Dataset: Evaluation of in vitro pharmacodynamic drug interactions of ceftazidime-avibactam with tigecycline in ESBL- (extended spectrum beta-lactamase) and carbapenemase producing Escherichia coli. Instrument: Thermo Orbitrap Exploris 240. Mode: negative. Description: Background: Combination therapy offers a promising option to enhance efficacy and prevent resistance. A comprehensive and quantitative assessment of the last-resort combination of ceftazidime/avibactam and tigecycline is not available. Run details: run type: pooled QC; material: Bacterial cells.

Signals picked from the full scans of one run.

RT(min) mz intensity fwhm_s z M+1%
1.84 171.832 2.4e5 44 - -
1.84 233.105 2.2e5 6 1 16
1.87 271.167 1.6e5 7 1 21
1.87 166.051 1.4e5 8 - -
1.87 267.092 1.3e5 5 - -
1.87 255.990 7.4e4 4 - -
1.88 136.863 3.8e5 6 - -
1.88 277.156 9.5e4 6 - -
1.88 263.044 9.3e4 4 - -
1.88 60.020 8.8e4 6 - -
1.88 100.934 8.3e4 7 - -
1.89 203.035 3.5e5 4 1 15
1.90 214.145 1.2e5 9 1 16
1.90 202.027 9.0e4 4 - -
1.92 208.935 1.9e5 25 - -
1.94 73.030 1.7e6 7 - -
1.95 253.217 1.3e6 105 1 17
1.95 342.240 7.2e5 7 1 18
1.95 65.015 4.2e5 4 - -
1.96 378.217 4.3e5 7 1 16
1.96 405.236 4.0e5 8 1 19
1.97 203.940 2.0e5 2 - -
1.97 205.938 1.2e5 5 - -
1.98 329.153 1.3e5 28 - -
1.98 232.925 9.7e4 61 - -
1.98 210.932 8.5e4 19 - -
1.99 156.991 3.3e5 19 - -
1.99 147.012 1.1e5 6 - -
2.00 180.924 2.2e5 31 - -
2.00 168.836 7.3e4 31 - -
2.01 136.863 3.4e5 5 - -
2.02 286.912 8.7e4 22 - -
2.03 106.041 1.0e6 3 - -
2.07 293.055 1.0e5 4 - -
2.08 320.074 1.1e5 5 - -
2.10 156.991 3.2e5 4 - -
2.10 131.072 2.4e5 18 - -
2.10 194.856 7.6e4 39 - -
2.11 61.018 2.2e6 4 - -
2.11 136.863 3.1e5 7 - -
2.13 106.041 5.7e5 3 - -
2.13 390.181 1.7e5 9 - -
2.14 111.020 3.5e5 44 - -
2.14 143.072 1.8e5 13 - -
2.15 156.991 3.0e5 7 - -
2.16 248.080 1.8e5 14 2 26
2.16 96.960 1.6e5 6 - -
2.16 203.940 9.9e4 4 - -
2.17 106.041 4.5e5 3 - -
2.17 480.202 4.0e5 5 1 20
2.17 209.969 3.2e5 6 - -
2.17 115.040 2.6e5 26 - -
2.17 466.187 2.5e5 6 1 19
2.17 417.200 2.0e5 10 1 21
2.17 272.972 1.0e5 4 - -
2.17 182.922 9.1e4 29 - -
2.18 354.204 2.0e5 9 - -
2.20 141.017 1.4e6 95 - -
2.21 146.966 4.9e5 3 - -
2.21 136.863 3.0e5 11 - -
2.21 165.023 1.6e5 6 - -
2.21 60.017 7.7e4 3 - -
2.21 263.140 7.1e4 7 - -
2.22 73.030 9.7e5 4 - -
2.22 497.168 1.0e5 14 - -
2.23 134.047 6.2e5 13 - -
2.23 126.953 4.6e5 4 - -
2.26 115.040 8.1e5 7 1 6
2.26 146.966 5.5e5 6 - -
2.28 134.047 1.5e6 3 - -
2.28 179.038 1.1e5 3 - -
2.29 61.018 2.1e6 3 - -
2.32 131.072 5.7e5 19 - -
2.32 197.043 2.4e5 8 1 7
2.32 231.946 2.3e5 9 1 8
2.32 378.162 1.2e5 13 - -
2.33 134.047 1.9e6 6 1 5
2.33 304.115 7.5e4 14 - -
2.34 106.041 1.6e6 2 1 5
2.34 132.057 9.0e4 2 - -
2.34 107.036 8.8e4 3 - -
2.34 145.052 8.6e4 4 - -
2.34 120.057 7.2e4 3 - -
2.35 109.041 1.4e5 3 - -
2.35 171.068 1.2e5 3 - -
2.35 233.105 9.3e4 8 - -
2.35 203.940 9.1e4 4 - -
2.35 186.079 9.1e4 6 - -
2.35 157.052 8.6e4 6 - -
2.35 194.974 8.5e4 6 - -
2.35 163.063 7.7e4 4 - -
2.36 61.018 2.1e6 4 - -
2.37 243.172 3.8e5 11 1 14
2.38 84.951 2.3e5 2 - -
2.38 408.137 7.1e4 7 - -
2.39 82.954 1.3e6 2 - -
2.39 136.863 3.0e5 5 - -
2.39 372.161 9.6e4 8 1 23
2.40 329.085 5.6e5 10 1 13
2.40 435.156 7.2e4 9 - -
2.41 309.171 1.2e5 13 - -
2.42 302.066 1.5e6 9 1 10
2.42 312.095 2.0e5 8 1 12
2.42 117.997 7.5e4 8 - -
2.43 326.111 1.7e6 8 1 12
2.43 266.090 5.3e5 8 - -
2.43 456.122 1.1e5 4 - -
2.44 84.951 1.5e6 4 - -
2.44 167.932 3.5e5 7 - -
2.44 424.150 3.4e5 6 1 17
2.44 350.051 2.8e5 5 1 13
2.45 188.898 1.7e5 4 - -
2.45 190.895 1.3e5 5 - -
2.45 169.929 1.1e5 7 - -
2.46 136.863 2.5e5 3 - -
2.46 327.024 9.1e4 6 - -
2.47 163.908 7.0e4 3 - -
2.51 106.041 1.2e6 3 - -
2.51 65.015 6.7e5 11 - -
2.51 167.837 4.6e5 10 - -
2.51 124.052 7.5e4 3 - -
2.51 203.940 7.2e4 4 - -
2.54 146.966 5.6e5 7 - -
2.54 374.173 1.2e5 7 1 23
2.54 437.168 7.1e4 7 - -
2.55 133.992 1.6e6 7 1 4
2.56 80.965 1.2e5 6 - -
2.56 690.507 7.0e4 17 - -
2.57 136.863 2.5e5 6 - -
2.58 73.030 1.0e6 36 - -
2.58 155.002 4.7e5 13 - -
2.59 264.030 2.2e5 6 1 10
2.59 109.041 1.8e5 4 - -
2.59 145.052 1.3e5 4 - -
2.59 107.036 1.1e5 4 - -
2.59 132.057 1.1e5 3 - -
2.59 124.052 1.0e5 3 - -
2.59 107.045 9.3e4 4 - -
2.59 157.052 7.9e4 3 - -
2.59 120.057 7.7e4 4 - -
2.59 130.041 7.6e4 3 - -
2.59 133.052 7.1e4 4 - -
2.61 156.991 3.3e5 34 - -
2.62 167.837 5.3e5 11 - -
2.62 65.015 3.0e5 3 - -
2.63 61.018 2.1e6 7 - -
2.63 170.833 1.3e5 13 - -
2.64 94.995 1.8e5 7 - -
2.64 60.017 9.1e4 4 - -
2.64 168.836 8.0e4 12 - -
2.66 172.958 1.2e5 80 - -
2.67 135.031 1.8e6 4 - -
2.67 146.966 6.8e5 3 - -
2.67 65.015 6.2e5 6 - -
2.67 106.041 4.7e5 4 - -
2.67 90.010 7.3e4 3 - -
2.68 202.109 1.0e5 11 1 11
2.69 155.002 4.5e5 9 1 3
2.69 224.804 8.7e4 6 - -
2.70 121.030 8.4e5 4 - -
2.71 376.165 6.1e5 11 - -
2.72 403.184 8.7e5 12 1 17
2.75 340.188 1.2e6 11 1 18
2.75 136.863 2.4e5 11 - -
2.75 378.162 2.1e5 11 - -
2.75 171.068 7.3e4 5 - -
2.76 377.169 1.3e5 9 - -
2.77 192.990 1.0e5 11 - -
2.79 121.030 1.3e6 9 1 7
2.79 379.101 2.9e5 7 1 17
2.79 234.957 7.5e4 10 - -
2.80 217.034 1.5e5 11 - -
2.80 136.028 1.4e5 9 - -
2.80 232.930 1.1e5 9 - -
2.81 293.052 5.4e5 9 1 10
2.81 106.041 5.4e5 6 - -
2.81 309.026 2.5e5 8 1 13
2.81 234.928 7.8e4 8 - -
2.82 220.009 2.9e5 11 1 10
2.82 171.008 1.4e5 11 - -
2.83 71.014 1.5e5 18 - -
2.84 115.004 3.7e5 15 1 5
2.85 314.209 2.4e5 9 1 15
2.85 377.205 1.2e5 9 1 20
2.85 136.991 8.7e4 10 - -
2.87 155.002 4.5e5 11 - -
2.88 146.966 6.9e5 4 - -
2.90 73.030 9.3e5 3 - -
2.90 110.976 3.6e5 7 - -
2.90 101.025 1.5e5 13 - -
2.91 167.837 3.4e5 3 - -
2.91 190.037 1.2e5 16 1 11
2.93 61.018 2.1e6 8 - -
2.94 136.863 1.9e5 3 - -
2.96 129.019 2.0e5 18 - -
2.96 172.830 7.6e4 12 - -
2.98 73.030 9.4e5 15 - -
2.99 61.018 2.1e6 2 - -
2.99 172.098 1.7e5 9 1 11
3.00 65.015 3.2e5 7 - -
